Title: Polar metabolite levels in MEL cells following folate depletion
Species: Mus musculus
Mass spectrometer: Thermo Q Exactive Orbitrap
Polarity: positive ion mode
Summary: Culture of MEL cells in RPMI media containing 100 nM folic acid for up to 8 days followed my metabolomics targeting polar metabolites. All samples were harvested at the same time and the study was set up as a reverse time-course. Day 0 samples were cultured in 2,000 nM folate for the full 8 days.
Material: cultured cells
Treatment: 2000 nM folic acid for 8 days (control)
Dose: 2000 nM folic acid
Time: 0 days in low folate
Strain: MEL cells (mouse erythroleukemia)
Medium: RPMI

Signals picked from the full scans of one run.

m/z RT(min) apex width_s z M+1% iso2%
244.129 8.25 7.3e5 14 1 10 -
158.154 8.25 2.7e5 58 - - -
318.129 8.25 1.9e5 15 1 15 -
147.169 8.25 1.7e5 69 - - -
236.150 8.25 1.5e5 19 - - -
230.006 8.25 1.3e5 58 - - -
306.144 8.25 1.2e5 14 - - -
164.067 8.25 1.1e5 46 - - -
951.043 8.25 1.0e5 25 - - -
125.038 8.25 9.1e4 53 - - -
950.821 8.25 8.4e4 16 - - -
245.222 8.25 7.4e4 55 - - -
141.051 8.25 6.3e4 42 - - -
166.046 8.25 6.2e4 25 - - -
214.032 8.29 4.7e5 58 - - -
172.067 8.29 3.9e5 12 - - -
244.190 8.29 1.9e5 85 - - -
82.014 8.29 1.5e5 62 - - -
245.042 8.29 1.3e5 37 - - -
256.175 8.29 9.6e4 50 - - -
188.035 8.29 8.1e4 9 - - -
133.134 8.29 7.5e4 58 - - -
124.041 8.29 7.3e4 44 - - -
464.373 8.29 6.8e4 62 - - -
243.108 8.29 6.4e4 23 - - -
410.103 8.31 6.2e4 14 - - -
288.119 8.33 3.2e5 16 - - -
97.991 8.33 2.1e5 60 - - -
102.128 8.33 1.7e5 71 - - -
950.934 8.33 1.4e5 23 - - -
290.123 8.33 1.4e5 12 - - -
950.710 8.33 1.1e5 9 - - -
195.088 8.33 7.1e4 35 - - -
332.126 8.33 5.8e4 14 - - -
231.145 8.33 5.4e4 14 - - -
126.066 8.33 5.4e4 16 - - -
123.040 8.37 5.4e5 74 - - -
224.113 8.37 8.7e4 16 - - -
279.046 8.37 6.7e4 37 - - -
235.056 8.37 6.0e4 35 - - -
